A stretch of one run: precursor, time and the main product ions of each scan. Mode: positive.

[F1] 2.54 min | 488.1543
Main peaks: 105.0338	240.1036
Other peaks: 106.0381	119.0847	127.0374	133.0998	145.0594	159.1174	201.1289	222.0878	239.1075	241.1041	289.1406	375.1826	410.2072	425.1946	427.2067	469.1791	471.2061	485.1126	486.1970

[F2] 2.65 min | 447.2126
Main peaks: 134.0606	152.1084	447.2120
Other peaks: 121.0644	135.0627	296.1124	300.1206	445.1133

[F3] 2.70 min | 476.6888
Main peaks: 130.0638	444.6902	445.1909	476.6850
Other peaks: 95.0857	123.1187	127.0393	151.0399	170.0603	173.1323	175.0401	177.0563	191.1476	207.0670	228.1669	249.0602	298.1036	311.1446	318.1589	327.1277	333.1318	357.6621	366.6824	380.1609	402.1610	403.1722	409.1697	430.6897	431.1952	436.1739	436.6804	437.1973	445.6826	467.6784	468.6985	475.1108

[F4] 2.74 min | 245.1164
Main peaks: 189.0573	203.0715	245.1172
Other peaks: 83.0487	90.0413	128.0635	131.0492	155.0726	161.0589	162.0632	173.1361	177.0537	180.1861	187.0037	187.0736	188.0422	190.0556	198.0700	202.0584	205.0566	213.0993	215.0726	219.0842	227.1260	228.0471	229.0872

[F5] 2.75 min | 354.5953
Main peaks: 84.9593	129.0530	137.0593	153.0204	177.0538	208.9669	219.0196	252.0444	254.0361	259.0495	303.0864	304.0905	325.0782	334.0828	343.0868	346.0990
Other peaks: 85.0250	143.0030	145.0440	152.0437	167.0726	171.0303	173.0575	184.0001	205.0643	207.0655	215.0231	229.1077	231.0192	265.0827	301.0625	305.0728	326.0131	336.0335	345.0237	349.0670

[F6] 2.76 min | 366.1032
Main peaks: 153.0189	177.0551	303.0852	325.0770	334.0818	343.0869
Other peaks: 85.0272	143.0006	158.9975	179.0333	201.0090	203.0213	219.0175	237.0267	252.0508	261.0542	291.0435	301.0694	304.0942	333.0755	344.0927	346.0913	359.0449

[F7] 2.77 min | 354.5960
Main peaks: 85.0299	98.9761	129.0562	140.9869	153.0180	163.0396	177.0547	179.0215	247.0448	261.0554	291.0198	303.0884	317.0338	325.0717	326.1085	334.0827	343.0885
Other peaks: 85.0125	112.9841	123.0408	145.0083	203.1773	213.0522	236.0322	245.0410	253.0097	276.0247	285.0783	286.0490	288.0467	304.0966	316.0677	327.0806	333.0763	335.0705	345.0754

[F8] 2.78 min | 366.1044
Main peaks: 147.0468	153.0183	175.0405	207.0650	303.0872	325.0760	334.0826	343.0891	351.1101
Other peaks: 81.0318	85.0271	109.0291	119.0494	158.9977	170.9935	177.0098	177.0584	182.9978	203.0226	207.0360	219.0191	237.0279	251.0182	259.0487	261.0489	301.0717	304.0866	335.0786	344.0232	346.0917	359.0450

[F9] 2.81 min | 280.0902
Main peaks: 219.0205	237.0280	280.0874
Other peaks: 83.0469	85.0273	97.0279	98.9088	122.0442	129.0573	130.9821	158.9737	158.9983	159.0349	161.0117	163.0386	172.0480	189.1452	191.0645	198.0017	198.0269	201.0165	211.0068	218.0908	218.9940	221.0279	222.7821	245.7607	253.0314	264.1202	268.9964	269.0699	270.0686	270.8376	271.0883	272.0505	275.1476

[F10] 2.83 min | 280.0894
Main peaks: 237.0336	280.0903
Other peaks: 85.0185	89.0227	91.0580	95.0870	99.0434	111.0484	116.0668	121.0301	129.0554	135.0841	147.0244	147.0412	151.1490	159.0377	160.0466	165.0354	180.0158	196.1053	199.0632	201.9671	203.7870	207.0004	207.0965	208.0006	213.0510	214.9816	215.0598	218.0262	219.0083	232.9651	234.0737	234.1160	255.0618	272.0591

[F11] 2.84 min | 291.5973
Main peaks: 280.0895
Other peaks: 85.0284	219.0209	237.0286	269.0739	272.0595

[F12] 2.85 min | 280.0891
Main peaks: 88.0387	91.0520	116.0688	162.0762	234.0750	234.1060	262.1071	280.0898
Other peaks: 105.0327	110.9752	141.9632	144.0429	144.1894	163.0748	177.0585	186.0063	189.0979	190.0956	194.0762	200.0438	201.0912	206.0552	206.0864	209.0437	219.9987	223.0514	233.0152	244.9888	254.0556	260.1113	260.9712	268.1273	272.0558

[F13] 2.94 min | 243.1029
Main peaks: 173.0574	187.0379	189.0547	213.0553	227.0753	243.1036
Other peaks: 115.0517	121.0662	130.9509	131.0516	131.9716	134.0590	147.0429	156.0914	157.0951	159.0479	161.1340	167.0811	174.0634	175.0400	184.9757	185.0634	190.0636	191.0116	191.0300	192.0609	202.0619	202.0883	203.0830	210.0803	214.0641	218.0700	219.0193	233.0877	238.9879	241.0503

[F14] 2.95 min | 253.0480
Main peaks: 234.9498	253.0441
Other peaks: 97.0313	134.9976	151.1113	162.0971	170.9603	178.0539	192.2194	205.1297	212.9396	213.0628	221.0519	232.9344	235.1414	236.1046	236.9377	247.9619	251.0761

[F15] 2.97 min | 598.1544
Main peaks: 273.0580	451.0983	580.1415	581.1456	598.1490
Other peaks: 85.0279	131.0408	177.0317	179.0492	207.0646	231.0468	243.0989	258.0338	274.0619	305.0282	306.0789	337.1037	338.1044	452.1078	505.1017	582.1476

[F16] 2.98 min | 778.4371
Main peaks: 778.4355
Other peaks: 112.0848	136.0481	160.0782	175.0390	177.0544	187.1069	207.0611	207.1682	209.0749	209.1371	212.1451	229.0241	235.0121	237.1351	306.1885	309.1938	312.1731	334.1893	337.1105	459.0813	480.2400	481.2369	487.1021	489.0205	517.1166	519.1611	536.2626	577.2913	662.3663	679.4315	690.3758	731.2486	750.4353	751.4362	775.2537

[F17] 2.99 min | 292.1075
Main peaks: 251.0696	292.1077
Other peaks: 97.0639	116.0403	127.0426	135.0364	138.0561	139.9568	157.0749	161.0317	161.1425	168.9330	175.0520	177.0324	181.0683	189.0241	203.0753	207.0676	219.0178	219.1754	221.0442	222.0462	229.0869	235.0491	245.9141	252.0684	261.9991	262.9989	265.0771	269.0770	270.0878	272.1075	273.0995	275.0294	277.0520	286.0286

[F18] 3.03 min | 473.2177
Main peaks: 427.2159	473.2204
Other peaks: 95.0487	133.0975	145.0462	161.0620	163.0427	168.9603	177.0518	185.0561	202.9613	207.0629	215.0996	225.0628	225.1504	229.0926	259.1025	275.7646	277.0963	283.0483	295.1355	303.1616	305.1945	309.0985	345.1515	349.1888	351.1909	367.1807	369.2014	413.1942	428.2311	437.1456	455.2139	457.1892	470.8946	471.2125

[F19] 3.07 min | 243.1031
Main peaks: 117.0726	120.0816	131.0478	133.0648	173.0584	179.0428	189.0592	195.0633	201.0569	210.0196	230.9358	241.1020	243.0995
Other peaks: 105.0328	120.9593	132.0526	136.9360	152.0294	165.0103	167.0846	187.0365	190.0559	197.0544	200.0741	203.0677	210.0770	211.0820	216.1019	218.0586	221.0699	225.1041	227.0689	228.0822

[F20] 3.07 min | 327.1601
Main peaks: 239.0668	271.0942	327.1565
Other peaks: 121.1128	142.9647	169.1001	177.0533	183.0808	184.0829	194.0632	203.0371	215.0161	217.0473	224.0559	225.0975	229.0487	232.0564	253.0569	253.0778	255.0692	257.0733	259.0470	270.0820	272.1013	274.0689	275.0898	279.1457	287.0281	291.0835	297.0995	297.1211	299.0978	305.0502	309.0770	325.1064	325.2789

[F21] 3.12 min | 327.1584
Main peaks: 240.0768	255.0692	271.0977	285.1100	297.1118	325.1047	327.1618
Other peaks: 129.1101	145.0294	147.0093	147.0390	170.0351	175.0362	194.1234	197.0930	199.0749	203.0363	207.0726	208.0865	212.0359	221.1929	227.0713	231.9888	239.0742	243.0700	255.0289	262.9182	270.7478	272.0537	280.9377	285.0234	291.0319	309.0555	311.1225	313.1061	315.0969

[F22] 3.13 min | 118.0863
Main peaks: 115.5040	118.0858

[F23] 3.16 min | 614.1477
Main peaks: 177.0327	189.0566	249.0359	273.0596	274.0620	289.0531	580.1453	614.1505
Other peaks: 130.0509	131.0488	179.0518	201.0559	207.0649	230.0396	231.0453	233.0608	243.1030	247.0450	250.0412	258.0347	259.0973	261.0602	263.0161	275.0587	288.0616	291.0544	305.0302	306.0755	307.0849	337.0976	451.0966	485.1015	505.1103	521.1071	581.1422	596.1359

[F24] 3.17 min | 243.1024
Main peaks: 116.9890	131.0530	144.0072	159.0424	161.1316	169.0674	172.9937	176.9012	189.0561	191.0230	191.1145	201.0573	213.0515	224.1054	228.0748	228.9852	237.0271	243.1046
Other peaks: 103.0551	128.9833	145.0678	162.1336	165.0672	175.0370	175.0676	187.0392	188.0754	190.0605	200.9981	202.0278	202.9873	219.0254	237.0026

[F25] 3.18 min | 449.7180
Main peaks: 115.0858	159.0902	226.1197	240.1016	273.0632	288.0882	400.1802
Other peaks: 84.0428	101.0693	104.0514	105.0318	106.0375	130.0644	132.0828	160.0952	175.0458	198.1269	229.0875	230.0461	264.1337	270.1243	274.0711	278.2045	286.1221	289.0977	305.0671	322.1550	342.1549	356.2022	357.1603	372.1683	392.1483	419.1434	426.7237	427.7017	447.1617

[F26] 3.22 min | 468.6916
Main peaks: 130.0673	460.1798	468.6927
Other peaks: 137.0979	147.8382	151.0408	157.0996	159.1160	161.0634	175.0464	180.0948	194.0526	207.0674	230.9845	245.1114	246.0788	252.1258	267.1093	271.0901	296.1358	300.0483	357.1068	361.0788	377.1551	379.0894	383.1544	415.1790	419.6666	442.1403	454.6847	461.1818	461.7008	466.1410	467.0618	467.1397	467.1844

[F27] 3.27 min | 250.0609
Main peaks: 153.0475	216.0699	250.0617
Other peaks: 85.0226	90.9768	97.0309	99.0438	109.1021	127.0379	127.0686	129.0665	143.0023	147.1204	160.0309	166.0449	175.0078	176.0230	177.0137	179.0228	195.0045	206.0539	207.0610	209.0957	213.0381	222.0724	225.0262	227.9535	228.0665	229.1086	230.9538	231.1404	234.9383	238.1227	239.0259

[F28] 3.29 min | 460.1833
Main peaks: 127.0382	145.0484	195.1046	207.0617	231.0486	460.1804
Other peaks: 85.0308	87.0046	99.0520	111.0760	144.9985	146.0531	147.0404	154.0595	159.0274	159.0430	163.0742	222.0833	225.0836	229.0848	230.1255	234.9503	237.1333	248.0764	266.1006	303.1491	304.1084	313.1864	346.1677	348.1655	371.0190	373.0746	410.1064	421.1460	458.1176	458.1705

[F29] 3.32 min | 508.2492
Main peaks: 130.0662	159.0890	177.0557	508.2508
Other peaks: 86.0979	104.0427	109.1051	116.1005	124.1184	149.0636	187.0928	203.1810	209.1192	224.1187	225.0734	235.1169	261.0790	265.0735	281.0809	282.0861	328.1530	343.1080	378.0366	381.1680	395.9940	397.2073	433.2061	455.8098	485.5263	488.5763	489.2427	499.2499	505.1802	505.2182	506.2121	506.7063

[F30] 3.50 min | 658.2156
Main peaks: 337.1033	449.1600	467.1689	485.1865	493.1765	529.1670	589.1939	590.1990	607.2103	617.1818	635.1985	636.2034	653.2124
Other peaks: 119.0863	287.0942	327.0736	327.1658	360.1174	363.1854	369.1259	371.1492	389.1669	403.1546	406.1572	437.1633	441.1450	453.1575	468.1655	486.1899	503.2139	521.1616	563.2076	608.2085	613.2123	635.1239	637.2253

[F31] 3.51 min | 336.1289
Main peaks: 105.0686	137.0542	146.0649	192.0597	198.0767	199.0747	203.0029	207.0193	219.0431	224.0102	224.0920	243.0970	249.0884	250.1325	258.8990	277.0949	285.9948	294.9118	302.1046	303.0745	304.0289	305.0907	305.2690	310.8969	312.9275	314.9244	318.1275	323.1351

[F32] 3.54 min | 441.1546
Main peaks: 441.1524
Other peaks: 145.0568	158.9921	170.9982	179.0471	197.0491	201.1605	202.0690	203.0652	210.0830	211.0898	214.0639	219.0046	228.0694	229.0485	252.0442	256.0799	259.1246	262.7767	278.1419	299.0946	306.0860	307.0846	319.0270	321.0732	323.0640	331.0532	351.0358	373.1714	379.0430	382.1105	387.1070	405.1611	418.1261	439.1714	439.2611

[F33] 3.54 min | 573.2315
Main peaks: 459.2003	573.2308
Other peaks: 136.0492	147.0847	159.1150	175.0221	177.0568	205.0791	207.0666	213.1347	218.0909	221.0782	229.0872	242.0809	253.1026	259.1838	269.0788	311.0833	312.1234	348.2001	349.1443	354.2089	374.1073	399.1819	400.1857	401.1989	440.1497	451.2127	460.1971	471.2339	475.1464	477.2170	486.1992	511.2253	529.2313	550.2426

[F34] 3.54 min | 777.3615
Main peaks: 183.1499	759.3480	777.3627
Other peaks: 151.0759	184.1492	189.0506	200.0830	208.0731	211.1408	213.0919	215.1450	229.0872	250.1464	267.1121	284.0654	294.1812	296.1927	312.1923	335.1382	351.1077	364.1964	373.1562	376.6697	382.2213	415.2336	439.2344	443.2304	451.0552	465.1511	522.2135	539.2349	646.3126	647.2552	647.2764	760.3421	761.3336

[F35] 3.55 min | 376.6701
Main peaks: 354.6608	376.6707
Other peaks: 107.0523	157.1058	229.0512	237.0945	252.2232	259.1155	280.0962	282.1239	305.1378	312.1497	315.1383	325.1545	340.6559	341.1607	353.6706	354.1621	355.1577	362.6716	363.1741	367.6666	369.6730	370.6669

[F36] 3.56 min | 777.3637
Main peaks: 207.0641	294.1870	405.1315	777.3601
Other peaks: 87.0517	123.0312	163.1125	175.0341	177.0566	183.1527	205.0968	212.1479	221.0930	229.0824	234.1015	268.1056	312.1896	373.1651	376.6624	377.1737	391.1830	405.0817	408.7497	453.1835	467.2120	549.2101	567.2239	578.2965	685.6035	714.3111	726.3439	745.2736	759.3496	760.3478	775.0375	775.2194

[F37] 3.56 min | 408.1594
Main peaks: 355.0950	377.1725	385.6510	408.1588
Other peaks: 162.0649	164.0415	172.9452	177.1280	186.0113	186.9967	190.0337	195.0852	198.0902	210.0854	212.0806	216.0344	219.0866	228.7902	229.0857	245.0361	280.0761	287.1293	289.0930	300.1115	331.1268	337.1305	346.1099	354.6635	355.1530	370.1424	378.0956	384.1786	386.6569	395.1637	399.1525	406.6550

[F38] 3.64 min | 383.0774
Main peaks: 105.0330	383.0761
Other peaks: 104.9718	106.0364	107.0501	109.0293	119.0455	123.0411	158.9965	197.0188	207.0640	216.1024	216.9799	219.9726	224.0864	229.0850	231.0815	251.0236	252.0952	267.0065	271.0710	281.0294	305.0853	313.1470	314.2154	340.0928	340.1289	341.0444	343.0898	345.2323	349.1197	358.1754	361.0672	361.1068	365.1528	381.1390

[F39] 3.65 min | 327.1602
Main peaks: 239.0776	271.0962	297.1130	327.1622
Other peaks: 81.0692	167.0854	176.0391	177.0558	179.0746	197.0603	200.9545	203.0188	207.0637	211.0877	217.0417	241.0438	242.0572	247.0187	247.0511	259.1000	264.0869	265.0758	266.0452	269.0740	271.1398	283.0280	285.1104	285.9966	287.0674	288.9431	291.0345	291.1340	298.9292	305.0710	312.9987	321.8730

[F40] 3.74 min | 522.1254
Main peaks: 274.0715	275.0768	522.1249
Other peaks: 231.0504	507.4952

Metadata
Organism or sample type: Citrus sinensis
MS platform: maXis 4G
Preparation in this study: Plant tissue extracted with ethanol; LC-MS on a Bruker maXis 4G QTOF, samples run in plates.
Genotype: rootstock: Sour Orange
Strain: Parson Brown
Hlb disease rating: 2
Health: Survivor
Material: Roots
Project: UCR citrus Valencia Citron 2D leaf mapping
